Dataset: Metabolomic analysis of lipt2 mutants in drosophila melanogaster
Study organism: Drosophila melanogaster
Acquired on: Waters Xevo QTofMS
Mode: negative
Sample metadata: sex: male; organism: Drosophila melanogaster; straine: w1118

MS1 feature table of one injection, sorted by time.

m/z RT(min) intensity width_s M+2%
200.097 5.56 2.3e1 7 -
118.930 5.56 2.3e1 6 -
110.898 5.56 2.0e1 20 -
108.904 5.57 3.0e1 6 -
105.016 5.57 3.0e0 7 -
137.899 5.57 3.0e0 4 -
87.010 5.59 1.8e1 20 -
154.994 5.60 3.0e0 3 -
99.045 5.61 6.1e0 6 -
172.825 5.62 1.0e1 4 -
102.955 5.62 8.1e0 10 -
130.944 5.63 2.9e1 33 -
128.958 5.63 1.9e1 13 -
219.039 5.63 1.3e1 6 -
147.062 5.63 9.1e0 8 -
103.043 5.64 4.1e0 5 -
200.097 5.66 2.1e1 6 -
116.926 5.66 1.3e1 15 -
197.810 5.66 1.0e1 6 -
89.021 5.66 9.0e0 9 -
131.944 5.66 6.1e0 10 -
128.961 5.68 1.7e1 9 -
322.956 5.68 7.1e0 3 -
101.935 5.69 5.1e0 6 -
112.987 5.70 1.6e1 15 -
103.002 5.70 6.5e0 6 -
112.903 5.70 5.1e0 6 -
148.072 5.70 2.0e0 6 -
92.927 5.73 8.1e0 11 -
135.897 5.73 5.1e0 8 -
89.024 5.74 1.1e1 9 -
157.996 5.75 2.2e1 13 -
202.991 5.75 1.8e1 5 -
99.048 5.75 5.1e0 8 -
181.072 5.76 1.7e1 8 -
94.921 5.76 5.1e0 8 -
181.068 5.77 1.9e1 12 -
214.984 5.77 1.0e1 5 -
74.944 5.77 9.1e0 6 -
197.029 5.77 3.0e0 6 -
87.010 5.78 9.1e0 6 -
206.981 5.78 3.0e0 5 -
157.992 5.80 2.0e1 6 -
252.953 5.80 1.5e1 4 -
176.971 5.80 5.1e0 9 -
160.095 5.80 3.0e0 6 -
236.974 5.81 1.3e1 10 -
197.804 5.81 1.2e1 8 -
275.008 5.81 1.0e1 4 -
94.926 5.82 7.1e0 9 -
100.934 5.83 1.5e1 7 -
194.957 5.83 4.1e0 6 -
125.038 5.83 3.0e0 11 -
74.031 5.84 1.4e1 6 -
117.325 5.85 3.8e0 5 -
60.018 5.87 5.0e0 8 -
120.076 5.87 4.0e0 6 -
100.014 5.88 6.1e0 6 -
125.038 5.88 3.0e0 11 -
190.944 5.89 1.0e1 8 -
202.987 5.90 2.0e1 8 -
110.897 5.90 1.4e1 6 -
68.048 5.90 2.0e0 6 -
199.803 5.91 6.1e0 5 -
136.887 5.92 6.9e0 5 -
201.027 5.92 6.1e0 4 -
156.101 5.95 4.1e0 5 -
117.967 5.95 4.1e0 6 -
200.100 5.96 1.8e1 4 -
60.015 5.96 6.1e0 2 -
384.992 5.97 2.8e1 5 -
238.998 5.97 7.1e0 6 -
157.992 5.98 2.1e1 4 -
116.971 5.99 1.4e1 6 -
314.976 5.99 7.1e0 13 -
188.966 5.99 5.1e0 4 -
128.003 5.99 4.1e0 11 -
188.973 6.01 5.1e0 4 -
68.052 6.02 3.0e0 5 -
100.933 6.03 2.8e1 21 -
112.984 6.03 2.0e1 15 -
116.927 6.03 1.7e1 11 -
200.095 6.03 1.6e1 4 -
120.929 6.04 8.1e0 5 -
201.023 6.04 7.1e0 5 -
101.934 6.04 5.1e0 13 -
113.042 6.05 7.1e0 11 -
134.943 6.06 1.6e1 25 -
118.972 6.06 7.1e0 9 -
202.088 6.08 1.1e1 6 -
153.868 6.08 4.1e0 6 -
181.070 6.09 2.2e1 24 -
178.932 6.09 3.0e0 5 -
108.900 6.10 2.8e1 19 -
78.920 6.10 3.0e0 5 -
118.929 6.11 1.7e1 10 -
157.996 6.12 2.0e1 7 -
99.048 6.12 8.1e0 18 -
155.871 6.12 3.0e0 8 -
134.892 6.13 2.4e1 18 -
202.982 6.13 2.0e1 13 -
142.021 6.13 1.5e1 26 -
87.010 6.13 1.3e1 13 -
112.895 6.13 4.1e0 6 -
212.002 6.13 3.0e0 10 -
316.866 6.13 3.0e0 5 -
228.161 6.16 1.6e1 11 -
202.989 6.16 1.6e1 7 -
312.939 6.16 4.1e0 8 -
160.936 6.17 1.4e1 14 -
218.012 6.17 5.1e0 7 -
116.972 6.19 2.5e1 13 -
134.940 6.19 1.2e1 6 -
192.954 6.19 1.1e1 5 -
155.871 6.19 3.0e0 8 -
101.021 6.19 3.0e0 12 -
450.930 6.19 2.0e0 10 -
200.098 6.20 2.1e1 20 -
92.931 6.20 7.1e0 10 -
203.104 6.20 3.0e0 8 -
202.983 6.22 2.2e1 13 -
197.035 6.22 5.1e0 6 -
135.897 6.23 5.1e0 7 -
200.093 6.24 1.8e1 7 -
144.977 6.24 1.0e1 5 -
118.969 6.24 7.1e0 6 -
132.868 6.24 5.1e0 7 -
125.046 6.25 7.5e0 4 -
170.999 6.25 4.1e0 4 -
110.898 6.27 1.8e1 22 -
144.974 6.27 1.3e1 6 -
112.980 6.27 1.3e1 5 -
240.959 6.27 7.1e0 7 -
192.011 6.27 2.7e0 8 -
352.948 6.29 5.1e0 7 -
113.044 6.30 9.1e0 8 -
119.033 6.31 2.4e1 50 -
134.897 6.31 2.2e1 3 -
104.951 6.31 6.1e0 7 -
156.100 6.31 3.0e0 7 -
128.003 6.31 2.0e0 4 -
347.030 6.31 2.0e0 5 -
99.003 6.32 7.1e0 8 -
103.005 6.32 3.0e0 4 -
760.073 6.33 2.8e1 6 -
739.038 6.33 7.1e0 5 -
578.010 6.34 1.6e1 8 -
665.096 6.34 5.7e0 6 -
799.024 6.34 2.0e0 6 -
192.960 6.36 6.1e0 9 -
116.968 6.37 1.1e1 4 -
114.053 6.37 5.1e0 5 -
774.007 6.37 3.0e0 4 -
102.955 6.38 3.0e0 4 -
433.954 6.39 8.1e0 7 -
224.980 6.39 4.1e0 5 -
134.893 6.41 2.1e1 8 -
202.091 6.41 1.2e1 8 -
116.926 6.43 1.1e1 11 -
128.957 6.44 2.4e1 6 -
87.038 6.44 2.0e1 4 -
118.926 6.44 1.9e1 11 -
74.939 6.44 1.1e1 4 -
170.833 6.44 6.1e0 5 -
157.991 6.45 2.1e1 5 -
100.935 6.45 1.8e1 6 -
142.017 6.45 1.4e1 12 -
172.096 6.45 2.0e0 4 -
100.931 6.46 2.2e1 7 -
228.154 6.46 1.5e1 11 -
130.944 6.47 2.8e1 6 -
110.899 6.47 1.9e1 11 -
112.982 6.47 1.6e1 8 -
73.030 6.48 1.2e1 6 -
92.926 6.48 7.1e0 8 -
99.045 6.50 1.4e1 8 -
101.023 6.51 5.1e0 4 -
118.330 6.51 2.0e0 4 -
89.023 6.52 2.2e1 11 -
87.005 6.52 1.3e1 15 -
137.024 6.52 1.2e1 6 -
199.802 6.53 2.6e1 8 -
71.014 6.54 3.1e1 10 -
376.951 6.54 1.9e1 8 -
201.800 6.54 8.1e0 8 -
245.949 6.55 1.7e1 6 -
244.903 6.55 1.3e1 6 -
201.806 6.55 4.1e0 6 -
102.999 6.55 3.4e0 8 -
99.011 6.55 3.0e0 4 -
304.986 6.57 2.8e1 5 -
72.993 6.57 1.2e1 5 -
228.927 6.57 1.1e1 5 -
252.969 6.57 1.0e1 8 -
60.017 6.57 7.0e0 6 -
208.937 6.57 5.1e0 8 -
133.432 6.57 4.1e0 6 -
201.955 6.58 9.1e0 4 -
268.948 6.59 1.6e1 6 -
136.304 6.59 3.0e0 4 -
